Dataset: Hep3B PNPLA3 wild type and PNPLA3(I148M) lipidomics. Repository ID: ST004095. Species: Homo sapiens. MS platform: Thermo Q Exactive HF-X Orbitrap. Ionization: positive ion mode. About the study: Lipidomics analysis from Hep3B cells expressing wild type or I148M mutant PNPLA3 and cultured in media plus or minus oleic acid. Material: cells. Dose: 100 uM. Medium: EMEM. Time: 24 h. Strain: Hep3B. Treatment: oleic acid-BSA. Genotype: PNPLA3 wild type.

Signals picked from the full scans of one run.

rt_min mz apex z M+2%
19.06 786.224 6.8e5 - -
19.06 904.832 6.2e5 - -
19.06 772.934 5.7e5 - -
19.06 760.524 5.6e5 - -
19.08 549.487 5.3e6 - -
19.08 467.409 3.8e6 1 -
19.08 369.351 3.3e6 1 -
19.08 1515.351 1.6e6 1 53
19.08 682.614 1.3e6 - -
19.08 214.375 1.2e6 - -
19.08 1520.305 1.2e6 1 56
19.08 835.757 1.1e6 - -
19.08 709.622 7.2e5 1 -
19.08 986.884 6.4e5 - -
19.09 813.637 6.5e6 1 21
19.09 495.441 5.3e6 1 -
19.09 822.716 4.5e6 1 17
19.09 848.733 4.4e6 1 19
19.09 750.696 3.5e6 1 -
19.09 1541.365 2.5e6 1 99
19.09 523.473 1.9e6 1 -
19.09 1546.319 1.6e6 1 77
19.09 854.723 1.3e6 - -
19.09 724.683 1.1e6 - -
19.09 949.724 8.1e5 1 -
19.09 246.243 6.7e5 - -
19.11 493.425 7.5e6 1 -
19.11 520.509 4.4e6 1 -
19.11 1392.989 2.7e6 1 41
19.11 1401.979 2.4e6 1 39
19.11 945.825 1.4e6 1 -
19.11 776.749 1.2e6 - -
19.11 802.764 1.1e6 1 -
19.11 1423.961 9.1e5 - -
19.11 999.741 6.4e5 - -
19.12 968.770 6.9e6 1 -
19.12 892.795 6.0e6 1 -
19.12 1567.380 2.1e6 1 80
19.12 778.763 1.5e6 - -
19.12 1572.335 1.3e6 1 66
19.12 809.742 7.8e5 - -
19.14 804.779 8.2e6 1 22
19.14 906.754 4.5e6 1 18
19.14 944.824 1.1e6 - -
19.14 1598.350 8.2e5 - -
19.14 938.780 7.8e5 1 -
19.14 826.761 6.3e5 - -
19.15 547.472 7.1e6 1 -
19.15 1424.964 8.3e5 - -
19.15 867.784 7.7e5 - -
19.15 790.587 7.3e5 - -
19.15 1483.035 5.7e5 1 -
19.17 1593.396 1.4e6 - -
19.17 825.612 7.9e5 - -
19.17 811.919 7.8e5 - -
19.17 799.270 7.1e5 - -
19.18 1427.994 6.4e6 1 34
19.18 839.652 4.8e6 1 -
19.18 830.724 4.0e6 1 -
19.18 1449.972 2.5e6 1 -
19.18 889.667 2.4e6 1 -
19.18 518.493 1.3e6 - -
19.18 1624.365 8.9e5 - -
19.20 873.693 6.5e6 1 -
19.20 825.684 2.3e6 - -
19.20 1599.355 1.3e6 - -
19.20 863.649 7.1e5 - -
19.20 1643.411 6.2e5 1 -
19.21 899.709 7.1e6 1 -
19.21 915.683 2.7e6 1 -
19.21 847.678 2.0e6 1 -
19.21 1669.427 1.1e6 1 96
19.21 933.772 9.6e5 - -
19.23 550.491 2.3e6 - -
19.23 573.487 2.0e6 1 -
19.23 950.779 1.2e6 - -
19.23 1695.443 8.7e5 1 94
19.23 716.552 7.0e5 - -
19.23 891.670 6.0e5 - -
19.24 824.681 7.8e6 - -
19.24 575.503 6.2e6 - -
19.24 523.472 1.6e6 1 -
19.24 602.522 1.4e6 - -
19.24 419.315 1.1e6 - -
19.24 1625.370 9.2e5 - -
19.24 864.763 6.6e5 - -
19.24 826.689 6.1e5 - -
19.26 874.749 3.4e6 1 21
19.26 1594.400 1.8e6 1 -
19.26 1619.410 1.3e6 1 78
19.26 861.772 8.9e5 - -
19.27 519.440 3.3e6 1 -
19.27 724.681 2.7e6 1 26
19.27 1475.986 2.0e6 1 54
19.27 1681.406 1.4e6 1 -
19.27 932.770 1.3e6 - -
19.27 841.657 1.1e6 - -
19.27 339.289 9.9e5 - -
19.27 512.300 6.7e5 - -
19.27 313.273 6.4e5 - -
19.27 538.538 5.6e5 - -
19.29 1454.009 4.0e6 1 49
19.29 603.440 2.1e6 1 -
19.29 535.378 2.0e6 - -
19.29 1656.395 1.7e6 1 -
19.29 671.503 1.7e6 - -
19.29 1250.137 1.7e6 1 -
19.29 467.315 1.5e6 - -
19.29 1743.402 1.4e6 1 75
19.29 509.362 1.3e6 - -
19.29 591.440 1.2e6 - -
19.29 1655.391 9.8e5 - -
19.29 523.378 8.4e5 - -
19.29 331.190 7.4e5 - -
19.30 936.742 3.6e6 1 -
19.30 901.646 3.4e6 1 33
19.30 601.519 2.7e6 - -
19.30 945.824 1.9e6 - -
19.30 781.613 1.8e6 1 -
19.30 399.252 1.6e6 - -
19.30 645.489 1.4e6 1 -
19.30 713.549 1.3e6 1 -
19.30 577.424 1.2e6 - -
19.30 739.568 1.1e6 - -
19.30 1708.425 1.0e6 1 -
19.30 659.505 9.8e5 - -
19.30 441.299 8.9e5 - -
19.30 727.566 8.4e5 - -
19.30 1707.418 6.0e5 - -
19.31 856.738 4.6e6 1 -
19.31 975.741 2.0e6 1 -
19.31 991.715 1.2e6 - -
19.31 551.502 1.2e6 - -
19.31 1268.159 1.1e6 - -
19.31 619.529 9.0e5 - -
19.31 1407.003 6.6e5 1 -
19.31 1001.904 6.5e5 - -
19.33 949.726 1.0e6 - -
19.33 1023.815 9.0e5 1 -
19.33 860.732 8.7e5 - -
19.33 211.133 6.2e5 - -
19.34 1433.021 2.5e6 1 -
19.34 866.778 1.7e6 1 -
19.34 886.747 1.6e6 - -
19.34 704.630 1.3e6 - -
19.34 234.097 9.0e5 - -
19.34 886.788 8.5e5 - -
19.34 958.785 8.4e5 - -
19.34 536.437 7.9e5 - -
19.34 1001.756 7.7e5 - -
19.34 1565.412 5.9e5 - -
19.34 968.829 5.8e5 - -
19.34 546.285 5.8e5 - -
19.36 865.667 3.0e6 1 26
19.36 599.503 1.8e6 1 -
19.36 1222.105 8.7e5 1 -
19.36 1266.133 6.5e5 - -
19.37 811.678 4.4e6 1 -
19.37 1497.052 2.7e6 1 45
19.37 900.765 2.5e6 1 -
19.37 545.456 2.2e6 1 -
19.37 730.661 1.2e6 - -
19.37 589.519 6.0e5 - -
19.39 785.662 3.4e6 1 28
19.39 535.472 1.6e6 - -
19.39 836.732 9.8e5 1 -
19.39 1435.027 9.6e5 - -
19.39 290.269 8.8e5 - -
19.39 679.634 8.0e5 - -
19.39 481.425 7.4e5 - -
19.39 827.713 6.9e5 - -
19.39 1673.449 5.9e5 - -
19.39 275.277 5.8e5 - -
19.39 230.124 5.7e5 - -
19.40 915.684 4.7e6 1 -
19.40 1459.036 3.2e6 1 -
19.40 950.782 2.9e6 - -
19.40 937.779 2.6e6 1 -
19.40 214.373 1.7e6 - -
19.40 889.667 1.7e6 1 -
19.40 536.475 1.1e6 - -
19.40 1608.416 9.3e5 - -
19.40 800.714 9.3e5 - -
19.40 801.637 8.8e5 - -
19.40 595.472 8.4e5 - -
19.40 1772.474 8.4e5 1 102
19.40 563.503 8.3e5 - -
19.40 1683.442 8.1e5 1 -
19.40 217.104 7.9e5 - -
19.40 495.441 7.7e5 - -
19.40 672.525 7.7e5 - -
19.40 1634.430 7.7e5 - -
19.40 790.589 7.3e5 - -
19.40 828.655 6.4e5 - -
19.40 509.456 5.9e5 - -
19.40 223.685 5.6e5 - -
19.42 754.691 7.6e6 1 14
19.42 873.694 3.2e6 1 -
19.42 507.441 1.4e6 - -
19.42 912.768 1.4e6 - -
19.42 408.368 6.8e5 - -
19.42 1659.438 6.2e5 1 -
19.43 1748.479 1.9e6 1 -
19.43 804.780 1.8e6 - -
19.43 649.518 1.5e6 1 -
19.43 1721.459 1.2e6 1 90
19.43 928.991 1.0e6 - -
19.43 912.658 9.9e5 - -
19.43 1829.464 9.8e5 - -
19.43 904.746 9.7e5 - -
19.43 1797.491 9.7e5 1 -
19.43 887.751 9.3e5 - -
19.43 1697.453 8.8e5 1 -
19.43 230.188 7.9e5 - -
19.43 961.799 7.5e5 - -
19.43 1709.457 6.6e5 1 -
19.43 230.195 6.1e5 - -
19.45 976.793 5.1e6 1 -
19.45 962.814 1.7e6 1 -
19.45 1823.508 1.6e6 1 85
19.45 778.765 1.5e6 1 -
19.45 561.487 1.5e6 1 -
19.45 621.487 1.3e6 - -
19.45 1747.473 1.1e6 - -
19.45 623.502 7.6e5 - -
19.45 743.678 7.4e5 - -
19.45 230.439 7.2e5 - -
19.45 524.475 6.4e5 - -
19.45 1727.419 6.4e5 - -
19.46 533.456 8.6e5 - -
19.46 205.074 6.2e5 - -
19.48 1022.818 1.7e6 1 -
19.48 913.726 1.1e6 1 -
19.48 747.663 8.7e5 - -
19.48 688.520 8.0e5 - -
19.49 797.741 2.3e6 1 -
19.49 958.785 8.9e5 - -
19.49 504.041 7.8e5 - -
19.49 708.609 6.9e5 - -
19.51 745.656 6.3e6 - -
19.51 951.741 6.0e6 1 23
19.51 837.693 5.2e6 1 15
19.51 996.801 3.9e6 1 -
19.51 1565.412 2.4e6 1 54
19.51 967.715 2.1e6 1 29
19.51 969.836 1.9e6 1 -
19.51 813.684 1.5e6 - -
19.51 1548.387 1.1e6 1 59
19.51 887.709 1.1e6 1 -
19.51 682.615 1.0e6 - -
19.51 1002.811 9.6e5 1 -
19.51 863.751 7.6e5 - -
19.51 1485.053 7.3e5 1 -
19.51 725.607 6.1e5 - -
19.52 1423.027 3.2e6 1 -
19.52 369.351 2.9e6 1 -
19.52 888.764 2.6e6 1 -
19.52 1395.007 1.9e6 1 45
19.52 516.514 1.6e6 1 -
19.52 1403.995 1.5e6 - -
19.52 853.667 1.3e6 1 -
19.52 931.916 9.2e5 1 -
19.52 589.518 5.8e5 - -
19.53 968.918 2.6e6 1 21
19.53 863.710 2.1e6 1 -
19.53 951.883 1.7e6 1 40
19.53 882.809 1.4e6 1 -
19.53 1451.987 1.3e6 1 -
19.53 759.673 1.1e6 - -
19.53 993.730 7.6e5 - -
19.53 879.683 7.4e5 - -
19.55 970.785 2.1e6 1 -
19.55 1000.822 2.0e6 1 -
19.55 383.330 1.7e6 - -
19.55 862.747 1.4e6 - -
19.55 977.755 1.4e6 - -
19.55 914.778 8.2e5 - -
19.56 1421.021 7.9e6 1 -
19.56 1430.009 3.4e6 1 45
19.56 746.657 3.0e6 - -
19.56 1404.998 1.3e6 - -
19.56 1425.974 7.5e5 1 -
19.56 409.383 7.0e5 - -
19.56 996.857 6.9e5 - -
19.58 891.683 6.4e6 1 20
19.58 1268.164 9.4e5 1 -
19.58 878.313 7.3e5 - -
19.58 864.761 7.2e5 - -
19.58 960.801 6.2e5 - -
19.59 912.801 1.4e6 - -
19.59 625.518 1.3e6 - -
19.59 1250.137 1.2e6 1 45
19.59 854.731 1.2e6 - -
19.59 1478.006 1.2e6 - -
19.59 639.582 6.8e5 - -
19.59 1697.457 6.4e5 1 -
19.61 926.780 4.6e6 1 21
19.61 952.796 3.9e6 1 27
19.61 1749.494 2.3e6 1 -
19.61 1723.477 2.2e6 1 -
19.61 571.473 2.0e6 - -
19.61 944.717 1.2e6 - -
19.61 1754.449 9.2e5 - -
19.62 682.653 6.6e6 - -
19.62 917.699 5.7e6 1 32
19.62 927.740 4.6e6 1 -
19.62 683.608 4.0e6 - -
19.62 1456.025 3.0e6 1 48
19.62 985.879 2.5e6 - -
19.62 879.742 2.2e6 1 -
19.62 938.817 1.8e6 1 -
19.62 978.811 1.8e6 - -
19.62 1802.530 1.5e6 - -
19.62 904.673 1.3e6 - -
19.62 888.970 1.2e6 - -
19.62 598.490 9.7e5 - -
19.62 863.292 8.2e5 - -
19.62 686.657 8.1e5 - -
19.64 998.816 7.3e6 1 -
19.64 703.626 5.7e6 - -
19.64 1775.507 1.5e6 1 -
19.64 719.649 1.4e6 - -
19.64 1704.432 1.4e6 - -
19.64 946.837 1.3e6 - -
19.64 384.325 1.1e6 - -
19.65 1699.475 5.4e6 1 -
19.65 1648.448 1.8e6 - -
19.65 658.596 1.4e6 - -
19.67 841.667 6.8e6 1 -
19.67 876.763 6.4e6 1 27
19.67 1628.394 5.3e6 1 75
19.67 1673.458 4.4e6 1 -
19.68 683.656 1.9e6 - -
19.68 205.432 1.3e6 - -
19.70 520.508 3.6e6 - -
19.70 815.652 3.5e6 1 -
19.70 827.654 2.4e6 - -
19.70 803.711 2.4e6 - -
19.70 788.214 2.3e6 - -
19.70 851.754 2.1e6 - -
19.70 205.181 2.0e6 - -
19.70 820.316 1.8e6 - -
19.70 205.437 1.7e6 - -
19.71 578.522 8.2e6 - -
19.71 1545.396 7.4e6 1 53
19.71 1602.378 5.3e6 1 60
19.71 1576.368 3.1e6 1 -
19.71 882.755 2.6e6 - -
19.71 801.311 1.7e6 - -
19.71 205.186 1.7e6 - -
19.73 820.811 6.4e6 - -
19.73 813.908 2.6e6 - -
19.73 211.935 1.6e6 - -
19.73 211.940 1.5e6 - -
19.73 703.655 1.2e6 - -
19.74 214.374 4.0e6 - -
19.74 1654.413 3.3e6 1 75
19.74 847.680 2.7e6 - -
19.74 829.725 2.3e6 - -
19.74 211.684 2.0e6 - -
19.74 963.905 1.8e6 - -
19.74 814.900 1.6e6 - -
19.76 947.790 4.6e6 - -
19.76 888.799 3.1e6 1 -
19.76 211.690 1.7e6 - -
19.77 839.597 4.1e6 - -
19.77 854.002 4.0e6 - -
19.77 840.589 2.7e6 - -
19.77 855.017 2.5e6 - -
19.77 719.648 1.3e6 - -
19.79 902.780 7.5e6 1 21
19.79 1751.506 7.1e6 1 93
19.79 927.739 6.8e6 1 -
19.79 1681.433 4.4e6 - -
19.79 665.598 4.4e6 - -
19.80 867.683 6.4e6 1 24
19.80 1778.525 4.2e6 1 -
19.80 623.503 2.7e6 - -
19.82 1700.478 5.6e6 - -
19.82 901.725 5.0e6 1 -
19.82 1250.135 2.9e6 1 -
19.82 1680.430 2.5e6 - -
19.82 1732.459 2.0e6 - -
19.82 1674.461 2.0e6 - -
19.82 1706.447 2.0e6 1 75
19.82 952.803 1.9e6 - -
19.82 806.722 1.3e6 - -
19.82 419.315 1.1e6 - -
19.83 1268.164 1.9e6 - -
19.83 339.289 1.8e6 - -
19.83 218.188 1.1e6 - -
19.83 218.194 1.1e6 - -
19.83 1461.052 1.0e6 - -
19.85 853.716 3.1e6 - -
19.85 1682.437 2.1e6 - -
19.85 1611.444 1.2e6 - -
19.85 843.671 1.0e6 - -
19.85 747.662 9.7e5 - -
19.86 1637.459 1.9e6 1 103
19.86 946.841 1.2e6 - -
